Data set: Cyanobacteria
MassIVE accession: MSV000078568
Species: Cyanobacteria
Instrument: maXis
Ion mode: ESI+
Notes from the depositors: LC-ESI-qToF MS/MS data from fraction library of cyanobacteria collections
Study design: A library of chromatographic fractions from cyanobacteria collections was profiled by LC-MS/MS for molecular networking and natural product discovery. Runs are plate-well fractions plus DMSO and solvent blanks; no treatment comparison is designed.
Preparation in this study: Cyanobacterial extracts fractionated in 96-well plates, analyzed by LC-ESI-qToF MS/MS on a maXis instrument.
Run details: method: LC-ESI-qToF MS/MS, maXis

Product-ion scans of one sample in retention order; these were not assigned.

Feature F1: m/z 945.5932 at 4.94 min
strong (>30%): 211.0633 331.1575 349.1679
medium (5-30%): 223.0656 229.0731 241.0745 251.0945 291.1258 307.1581 325.1685 332.1610 350.1729 367.1801 635.3741

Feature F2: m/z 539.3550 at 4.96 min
strong (>30%): 325.1599 539.3554
medium (5-30%): 155.0702 193.0859 251.0946 326.1656 327.1661
weak (<5%): 137.0418 156.0667 164.1235 195.0715 237.1835 293.2213 423.2021

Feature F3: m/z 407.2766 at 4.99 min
strong (>30%): 407.2744
medium (5-30%): 78.1002 110.0369 241.0658 251.1008 252.1053 291.7033 307.0990 331.1580 333.2011 345.1335 363.1578 375.1873 405.2535

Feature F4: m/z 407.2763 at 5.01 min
strong (>30%): 407.2771
medium (5-30%): 207.1103 221.1144 223.1303 224.0856 229.0856 247.1304 251.1020 291.1547 315.1916 318.6563 333.2039 363.1563 375.1924

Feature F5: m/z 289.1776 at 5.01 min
strong (>30%): 131.0854 133.1006 135.0766 139.1117 144.1064 170.1079 199.1456 211.0646 229.0720 269.2285 273.1860 275.2007 287.1634 287.2386

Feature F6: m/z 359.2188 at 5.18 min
strong (>30%): 359.2189
medium (5-30%): 281.2082
weak (<5%): 143.0821 147.0817 177.0906 183.1158 195.1190 211.1116 230.1272 249.1519 339.1964 357.1505 357.2028 357.2585

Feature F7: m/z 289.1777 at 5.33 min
strong (>30%): 289.1760
medium (5-30%): 133.0636 170.1283 191.1772 256.1757 275.9622
weak (<5%): 107.0510 123.0433 133.1009 201.0230 209.1485 236.0231 254.2363 270.2264

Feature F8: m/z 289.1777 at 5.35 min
strong (>30%): 289.1765
medium (5-30%): 273.1858
weak (<5%): 105.0711 134.1034 148.1286 169.1098 183.1240 184.1003 187.1126 205.1014 220.9414 240.0642 267.1469 287.2181

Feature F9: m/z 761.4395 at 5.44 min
strong (>30%): 275.1614 393.2244
medium (5-30%): 220.9415 235.1300 241.1325 247.0653 249.1514 263.1642 359.2126 375.2093 391.2037 394.2278 409.2164 411.1598

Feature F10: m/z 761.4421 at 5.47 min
strong (>30%): 393.2232
medium (5-30%): 135.0084 137.0945 234.1588 235.1270 237.0793 249.1460 263.1612 275.1654 291.1591 306.1784 391.2007 394.2246 761.4373

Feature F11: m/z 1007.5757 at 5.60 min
strong (>30%): 1007.5764
weak (<5%): 170.1001 209.0970 338.2396 343.1953 387.1953 403.2401 646.3325 665.3125 758.9439 925.8939 943.9915 1001.8692 1005.7587

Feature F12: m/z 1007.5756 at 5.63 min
strong (>30%): 1007.5756
weak (<5%): 134.0712 401.2265 403.1743 443.1081 537.3759 584.5794 619.2883 627.2780 646.2311 698.4041 779.4579 804.1174 951.3438

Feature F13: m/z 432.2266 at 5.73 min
strong (>30%): 432.2278
medium (5-30%): 120.0921 159.0111 169.0582 201.1633 207.1030 212.0746 253.0828 311.2390 417.2052
weak (<5%): 151.0742 279.0859 359.2249 415.2643

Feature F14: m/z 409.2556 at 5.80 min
strong (>30%): 409.2568
medium (5-30%): 211.0943 263.1600 323.1780 378.2253 391.2460
weak (<5%): 207.0927 212.0962 335.2191 351.1856 372.2536 374.1715 375.1830 407.2382

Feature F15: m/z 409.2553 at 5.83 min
strong (>30%): 409.2555
medium (5-30%): 211.0933 391.2468
weak (<5%): 125.0203 212.0980 310.2249 323.1827 324.1845 334.2550 361.1975 371.1589 392.2505 394.2706 407.2537

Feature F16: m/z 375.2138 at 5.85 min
strong (>30%): 329.1719 375.2124
medium (5-30%): 201.0856 301.1729 333.1684 373.2029 373.2633
weak (<5%): 187.0760 188.0775 271.1682 288.1712 331.1817 355.1058 373.2344

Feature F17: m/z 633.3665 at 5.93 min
strong (>30%): 633.3657
weak (<5%): 126.0374 134.9276 295.1433 325.1370 335.2280 343.1916 360.0326 361.2294 362.9211 435.1660 449.7523 480.1316 544.3198

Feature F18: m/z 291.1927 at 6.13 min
strong (>30%): 291.1914
medium (5-30%): 160.1332 179.0665 206.9984 241.1108 250.8775 273.2201 277.2107 286.3104 287.3113 288.2947 289.1470 289.1729 289.2139

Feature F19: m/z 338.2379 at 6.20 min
strong (>30%): 149.0943 194.1275 209.1207 235.1293 251.1293 263.1653 319.2234 320.2366 338.2380
medium (5-30%): 223.1282 257.1022 269.1522 287.1533 297.1317

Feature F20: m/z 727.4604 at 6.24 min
strong (>30%): 727.4597
medium (5-30%): 128.0811 235.1304 261.0149 309.1916 315.3109 363.2191 369.2597 371.1820 377.2317 389.2693 479.2680 483.1755 555.4067

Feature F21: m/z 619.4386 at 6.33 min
strong (>30%): 619.4373
medium (5-30%): 133.1028 147.1154 243.0679 267.1340 293.1192 318.0949 341.2034 371.2628 447.2232 464.2471 498.2933 585.8744 617.4219

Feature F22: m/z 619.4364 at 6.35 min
strong (>30%): 619.4410
medium (5-30%): 135.0779 166.0568 193.1251 270.0664 309.2338 313.2576 382.9888 395.2254 472.9672 501.2433 547.2525 585.3809 617.4189

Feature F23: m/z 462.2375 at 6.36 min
strong (>30%): 462.2375
medium (5-30%): 155.0977 162.0901 177.0888 200.1015 227.9211 254.0557 335.1900 394.2442 421.1932 460.7333
weak (<5%): 117.0709 250.1835 353.1849

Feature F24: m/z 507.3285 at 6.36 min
strong (>30%): 507.3246
medium (5-30%): 147.9422 184.1111 218.1371 260.1059 279.2088 335.1813 336.1928 346.8736 375.1962 383.1914 420.7166 444.1729 463.1544

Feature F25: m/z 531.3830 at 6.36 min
strong (>30%): 529.3688 531.3853
medium (5-30%): 133.0867 168.1097 170.1026 247.1122 289.1765 310.1444 340.1638 403.2183 450.2377 486.1378 521.7995 529.3127

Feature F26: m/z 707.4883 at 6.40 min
strong (>30%): 707.4904
medium (5-30%): 166.9995 177.1304 221.1339 253.1525 294.9417 377.2346 483.1104 538.5809 539.3110 607.3019 703.3994 705.4583 705.5243

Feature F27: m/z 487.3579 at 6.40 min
strong (>30%): 485.3445 487.3606
medium (5-30%): 113.1358 135.1149 161.0580 186.0906 334.9279 378.0739 402.2000 413.2674 441.1038 459.3163 485.2888 485.7957

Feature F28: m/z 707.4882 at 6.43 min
strong (>30%): 707.4893
medium (5-30%): 155.1051 165.1219 253.1143 296.1287 307.1618 313.2646 317.1939 363.2457 393.2455 396.3101 448.1369 486.0702 705.4787

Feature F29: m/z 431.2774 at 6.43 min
strong (>30%): 431.2791
medium (5-30%): 122.0938 159.9736 162.0977 217.1299 253.1111 324.0038 335.1913 352.0187 407.2847 413.3196 420.2825 428.2701 428.7737

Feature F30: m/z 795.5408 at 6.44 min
strong (>30%): 795.5406
medium (5-30%): 209.1342 241.0675 281.0708 326.2394 399.2196 429.2545 462.2448 503.4065 581.2732 625.8828 635.1732 704.3915 727.4596

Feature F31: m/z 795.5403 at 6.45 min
strong (>30%): 795.5421
medium (5-30%): 242.9221 275.1631 396.3182 404.9826 417.2336 443.2338 454.3221 481.3402 518.1326 543.2604 553.3733 575.0141 725.7968

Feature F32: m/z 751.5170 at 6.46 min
strong (>30%): 751.5150
weak (<5%): 198.0992 225.1294 246.1370 309.1778 323.1518 430.2614 468.1232 506.9763 546.8196 591.2630 612.8024 614.5822 748.5588

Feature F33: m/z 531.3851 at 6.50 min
strong (>30%): 531.3853
medium (5-30%): 529.3670
weak (<5%): 109.0994 167.1074 181.0615 188.1023 254.1463 307.3782 417.7501 471.8641 497.8224 509.2914 525.2741 529.3184

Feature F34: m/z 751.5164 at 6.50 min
strong (>30%): 751.5156
weak (<5%): 163.1078 311.2003 347.1257 359.2255 413.1944 430.7239 439.1162 443.3092 449.9084 502.1482 523.3054 541.8512 602.1677

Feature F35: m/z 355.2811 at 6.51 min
strong (>30%): 355.2814
medium (5-30%): 95.0852 109.0994 175.1466 212.0601 220.1612 220.9297 229.0845 277.1906 279.2003 305.2561 335.1888 341.2108 353.2668

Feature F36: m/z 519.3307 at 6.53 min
strong (>30%): 519.3353
medium (5-30%): 140.9227 166.0878 193.0838 210.1143 312.7369 319.2216 412.1436 428.2743 487.3458 498.4828 508.3385 516.3234 517.3710

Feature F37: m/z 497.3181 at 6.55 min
strong (>30%): 497.3178
medium (5-30%): 222.1474 232.1370 245.1111 250.1408 324.1584 395.2220 396.2276 403.7265 409.2076 452.7164 461.2723 494.8106 495.3396

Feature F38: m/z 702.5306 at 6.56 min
strong (>30%): 145.0973 186.1342 197.0952 200.1215 270.0995 295.1608 311.2534 313.1665 337.2012 418.8822 429.2604 438.1789 556.2947 702.5386

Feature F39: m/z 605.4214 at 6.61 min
strong (>30%): 605.4205
medium (5-30%): 170.0144 243.1487 264.1240 299.1092 306.1617 311.1057 315.8839 316.1989 343.0884 371.1671 491.8548 579.4421 603.3190

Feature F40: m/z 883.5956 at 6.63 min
strong (>30%): 883.5967
medium (5-30%): 181.0535 289.1969 369.2179 373.1520 376.1491 411.2548 505.2437 509.2150 552.3813 569.3253 691.7979 719.8895 880.6271

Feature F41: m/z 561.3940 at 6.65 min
strong (>30%): 561.3969
medium (5-30%): 177.1039 195.1132 197.1006 208.0910 232.1260 251.1268 288.9211 306.1061 406.4059 504.3094 519.4800 524.7272 558.4181

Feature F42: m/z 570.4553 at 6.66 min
strong (>30%): 177.1198 294.9555 320.1537 354.2070 364.1722 371.1519 371.2222 397.3056 430.8687 432.9161 444.6599 553.4255 554.4310 570.4573

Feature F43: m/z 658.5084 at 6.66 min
strong (>30%): 140.0781 161.0909 174.0370 217.0833 233.1460 255.1133 258.1710 261.0763 289.9489 353.1216 362.0749 611.2849 656.1655 658.5075

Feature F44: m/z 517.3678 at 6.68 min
strong (>30%): 517.3712
medium (5-30%): 124.9895 173.0694 212.1065 235.0918 289.9251 296.1632 410.1337 440.0971 453.2794 471.0605 514.4292 515.3301 515.8205

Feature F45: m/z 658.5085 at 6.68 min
strong (>30%): 137.9684 149.0992 432.1890 539.2879 563.2490 565.2583 582.2338 641.4901 656.6317 658.5045
medium (5-30%): 157.0821 165.1221 233.0730 523.0781

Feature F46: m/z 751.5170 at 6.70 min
strong (>30%): 751.5174
weak (<5%): 227.9542 265.0725 295.1843 299.0403 301.1399 315.1627 359.2244 387.2470 429.2601 630.7871 695.1312 746.5865 748.5721

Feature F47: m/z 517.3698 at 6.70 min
strong (>30%): 517.3695
medium (5-30%): 133.0844 151.0961 215.1492 235.0554 259.1278 281.9325 291.1836 293.1124 361.3744 416.0798 441.1413 489.4917 498.5111

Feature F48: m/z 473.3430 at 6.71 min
strong (>30%): 473.3435
medium (5-30%): 138.0292 177.1144 223.1569 227.9242 315.6682 326.9626 356.1835 373.2097 398.8779 412.8627 438.2492 471.2650 471.2979

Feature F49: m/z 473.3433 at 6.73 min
strong (>30%): 473.3421
medium (5-30%): 139.1092 166.0927 170.0870 173.0248 180.1013 264.0754 281.1210 294.0331 309.1603 360.2214 370.0558 379.3363 470.2889

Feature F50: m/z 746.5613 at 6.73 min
strong (>30%): 147.0720 359.2107 410.2987 411.2405 746.5590
medium (5-30%): 158.9558 174.9333 177.1117 181.1043 353.0764 451.2475 547.3596 653.2776 698.8301

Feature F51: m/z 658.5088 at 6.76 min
strong (>30%): 641.4861 642.4794 658.5092
medium (5-30%): 200.7947 225.0816 227.2006 277.1574 434.4161 472.8676 486.8840 531.2206 596.1901 640.4157 656.2976

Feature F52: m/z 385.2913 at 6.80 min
strong (>30%): 385.2913
medium (5-30%): 121.0624 124.0788 171.0982 173.1295 183.0809 225.0487 273.1791 274.0977 299.1619 304.1520 306.2765 343.1951 383.3471

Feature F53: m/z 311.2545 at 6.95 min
strong (>30%): 311.2555
medium (5-30%): 169.1152 183.1647 224.1780 235.0553 235.1377 253.0767 269.0994 273.0972 273.8971 293.2422 309.1326 309.1711 309.2069

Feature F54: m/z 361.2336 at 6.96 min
strong (>30%): 359.2188 361.2371
medium (5-30%): 158.0965 193.0851 200.0398 244.0030 250.0935 271.2421 286.3154 315.1807 337.3034 341.2148 359.3082
weak (<5%): 246.9310

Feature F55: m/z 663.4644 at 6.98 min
strong (>30%): 663.4651
weak (<5%): 131.0876 264.1596 267.1439 295.1468 318.2406 324.1688 328.1405 366.2830 369.2413 421.2681 447.3539 573.7932 660.5314

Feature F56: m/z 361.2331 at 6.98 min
strong (>30%): 359.2168
medium (5-30%): 318.2332 361.2354
weak (<5%): 158.9659 177.0668 215.0325 262.1450 272.1703 280.0176 308.9365 318.0896 318.2832 319.2409 320.2427

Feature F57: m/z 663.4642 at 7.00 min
strong (>30%): 663.4657
weak (<5%): 131.0717 148.1215 160.1299 165.1349 319.1325 337.0913 341.2036 345.2397 350.1768 370.2552 491.2636 578.5706 660.6860

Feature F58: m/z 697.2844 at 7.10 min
strong (>30%): 697.2841
medium (5-30%): 567.2538 568.2687 581.2365 582.2422 596.2599 597.2593
weak (<5%): 359.2667 525.2379 533.2204 552.2881 553.2488 567.2111 579.2505

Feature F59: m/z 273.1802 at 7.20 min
strong (>30%): 273.1812
medium (5-30%): 193.1946 229.2154 230.2194
weak (<5%): 95.0830 109.1019 112.1199 116.0739 123.1200 147.1220 182.9788 213.1426 224.1213 235.2018

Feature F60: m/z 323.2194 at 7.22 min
strong (>30%): 323.2186
medium (5-30%): 263.1992 321.2402
weak (<5%): 131.0830 139.1069 149.0869 163.1460 211.2059 247.0558 254.1826 259.2432 275.1983 279.2089 303.2288

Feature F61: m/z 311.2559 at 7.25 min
strong (>30%): 267.1613 285.1736 311.2545
medium (5-30%): 127.0741 193.1938 247.2216 248.1891 248.2585 257.1926 266.1963 278.2120 303.1893 309.1274 309.1967

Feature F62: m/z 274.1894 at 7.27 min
strong (>30%): 105.0700 109.1015 113.9672 137.9731 143.0856 149.1357 159.1206 193.1279 215.0733 229.1578 231.1709 233.1459 240.0941 272.2930

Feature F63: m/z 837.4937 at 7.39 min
strong (>30%): 837.4977
medium (5-30%): 201.0369 275.1640 301.0874 361.2345 362.2354 431.2022 485.2304 524.2261 551.2531 567.2856 569.3101 661.3455 820.5037

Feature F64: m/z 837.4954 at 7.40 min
strong (>30%): 837.4930
medium (5-30%): 226.9551 235.1287 289.1871 301.0881 361.2292 373.1133 385.1803 429.1877 441.1942 647.3489 665.3505 791.4411 819.4773

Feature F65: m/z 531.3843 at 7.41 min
strong (>30%): 531.3827
medium (5-30%): 145.0350 150.0048 155.0831 159.0866 217.1157 233.1522 346.6776 357.2327 386.6945 393.2659 424.2189 529.3240 529.8140

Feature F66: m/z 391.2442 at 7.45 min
strong (>30%): 391.2457
medium (5-30%): 262.1767 389.1007
weak (<5%): 149.0229 175.0149 176.0855 195.1231 221.1723 231.1353 249.1405 261.1694 263.1790 318.6880 365.7955

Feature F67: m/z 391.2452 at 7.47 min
strong (>30%): 391.2457
medium (5-30%): 262.1755 319.2218
weak (<5%): 168.0349 214.7494 216.0961 223.1242 265.1503 270.1973 320.2234 324.1924 356.7960 386.2431 389.2625

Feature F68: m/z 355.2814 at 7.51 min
strong (>30%): 355.2810
medium (5-30%): 108.9644 111.1189 145.1139 167.8054 227.1016 239.9071 247.2060 294.8562 297.0852 311.1196 317.1763 353.2116 353.2699

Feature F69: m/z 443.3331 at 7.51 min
strong (>30%): 443.3290
medium (5-30%): 107.0840 133.0018 209.0883 235.2108 289.0547 318.1873 343.2286 344.2213 345.2257 376.6587 390.3187 400.1986 441.3007

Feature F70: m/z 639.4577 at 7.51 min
strong (>30%): 319.2241 343.2234
medium (5-30%): 107.0882 213.1541 282.3437 317.1795 320.2324 323.1971 330.2492 334.1669 344.2242 345.2274
weak (<5%): 321.2370 346.2401

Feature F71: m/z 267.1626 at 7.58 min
strong (>30%): 211.2068 229.2177 267.1588
medium (5-30%): 95.0897 123.0833 137.1282 151.1452 165.0556 173.1533 193.1972 199.0642 207.0587 229.1187 265.1764

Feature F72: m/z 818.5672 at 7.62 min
strong (>30%): 818.5755
medium (5-30%): 186.1395 358.0417 451.2209 486.6868 536.3223 542.3293 543.3245 673.3555 693.3855 717.3748 775.4709 815.5054 816.5193

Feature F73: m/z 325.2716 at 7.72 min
strong (>30%): 325.2702
medium (5-30%): 60.9378 97.1006 118.0788 134.1059 247.1248 248.7419 250.1478 259.2113 276.1314 287.3217 307.1830 323.2219 323.2564

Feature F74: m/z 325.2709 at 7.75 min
strong (>30%): 325.2720
medium (5-30%): 101.0286 135.1169 157.0496 196.1044 203.0375 244.9240 265.1439 267.1667 277.2170 286.1085 286.3052 306.2698 323.2173

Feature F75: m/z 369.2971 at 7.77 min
strong (>30%): 367.2240 369.2979
medium (5-30%): 123.8816 155.0036 167.1152 173.0772 193.1224 253.1176 275.2258 283.1770 307.2317 328.2414 348.1647 367.2824

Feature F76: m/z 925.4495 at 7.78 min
strong (>30%): 922.0083
medium (5-30%): 453.9482 677.9722 789.9872 923.0069
weak (<5%): 155.0732 208.9818 286.9708 293.0545 401.0910 565.9570 571.1644 583.2479 678.9661

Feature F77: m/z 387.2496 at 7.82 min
strong (>30%): 217.1212 258.1611 299.1626 387.2518
medium (5-30%): 135.0780 167.0723 199.1148 259.1660 261.1440 271.1664 275.1625 300.1656 369.2407 370.2487

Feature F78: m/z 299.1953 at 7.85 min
strong (>30%): 299.1930
medium (5-30%): 107.0862 111.1232 115.0065 135.0826 135.1150 225.9187 236.1643 251.2008 254.0813 255.2215 256.2368 258.2478 297.2364

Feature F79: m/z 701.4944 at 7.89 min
strong (>30%): 235.1315 363.2509
medium (5-30%): 223.1320 234.1592 236.1355 257.2317 275.1599 291.1450 345.2361 361.2329 362.9275 364.2518 701.4869
weak (<5%): 291.1906

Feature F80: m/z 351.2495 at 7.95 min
strong (>30%): 235.1302 349.1882 351.2516
medium (5-30%): 105.0325 183.1190 194.1265 236.1308 249.1448 276.1945 308.1084 329.3028 333.2392 349.2280 349.2579

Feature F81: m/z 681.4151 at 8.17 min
strong (>30%): 681.4147
medium (5-30%): 125.1298 176.1517 319.2037 337.1389 347.2187 349.2010 349.2742 350.2719 379.1740 497.3114 499.3741 511.6841 679.6072

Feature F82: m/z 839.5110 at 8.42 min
strong (>30%): 839.5126
medium (5-30%): 226.9520 301.0844 357.4055 373.1045 430.9068 497.3058 569.3196 735.4604 736.4623 805.5088 806.5034 821.4847 837.5113

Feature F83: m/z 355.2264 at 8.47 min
strong (>30%): 355.2286
medium (5-30%): 288.9163
weak (<5%): 129.9986 141.1096 160.1402 229.0347 265.1281 295.1880 309.1469 312.9131 317.1734 325.7156 332.3084 347.8090

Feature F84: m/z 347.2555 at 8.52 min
strong (>30%): 347.2548
weak (<5%): 119.0844 154.9789 159.0990 168.1357 223.9069 247.2187 279.2024 303.2285 308.2374 318.1094 329.2448 331.1181 345.1541

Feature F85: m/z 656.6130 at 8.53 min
strong (>30%): 339.2858
medium (5-30%): 182.1506 273.1827 329.0863 339.3570 340.2932 341.2852 418.2590 441.0580 497.7919 521.2471 565.7838 654.3774 656.6215

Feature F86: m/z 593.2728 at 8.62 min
strong (>30%): 593.2740
medium (5-30%): 173.0722 265.1376 351.1823 379.2127 461.2263 505.2235 525.2875 533.2580 534.2529 547.2608 562.8857 573.3980 591.4102

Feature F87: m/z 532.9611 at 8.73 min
strong (>30%): 515.2421 516.2438
medium (5-30%): 177.1703 235.1323 258.0753 279.2258 296.2013 311.0675 404.3463 433.2521 477.2527 505.2519 531.3499 531.3867

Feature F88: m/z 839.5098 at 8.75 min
strong (>30%): 497.3091 839.5105
medium (5-30%): 315.1071 498.3167 569.3231 679.4413 680.4438 681.4177 682.4194 695.4338 696.4312 721.4428 805.5020 806.5067

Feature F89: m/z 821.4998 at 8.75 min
strong (>30%): 821.5020
medium (5-30%): 347.1834 497.3109 498.3154 565.2735 569.3296 570.3174 679.4453 681.4174 695.4170 775.4606 776.4624 777.4671
weak (<5%): 818.5488

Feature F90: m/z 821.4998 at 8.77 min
strong (>30%): 821.4990
medium (5-30%): 373.1041 497.3061 569.3307 681.4206 682.4219 775.4615 776.4575 777.4640 803.4928 804.4923 805.5047 819.4993 819.5804

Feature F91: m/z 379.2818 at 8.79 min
strong (>30%): 295.1939 301.2100 313.2040 379.2820
medium (5-30%): 181.1555 296.1925 301.1437 302.2104 305.0869 314.2049 331.2171 376.3233 377.2014 377.3228
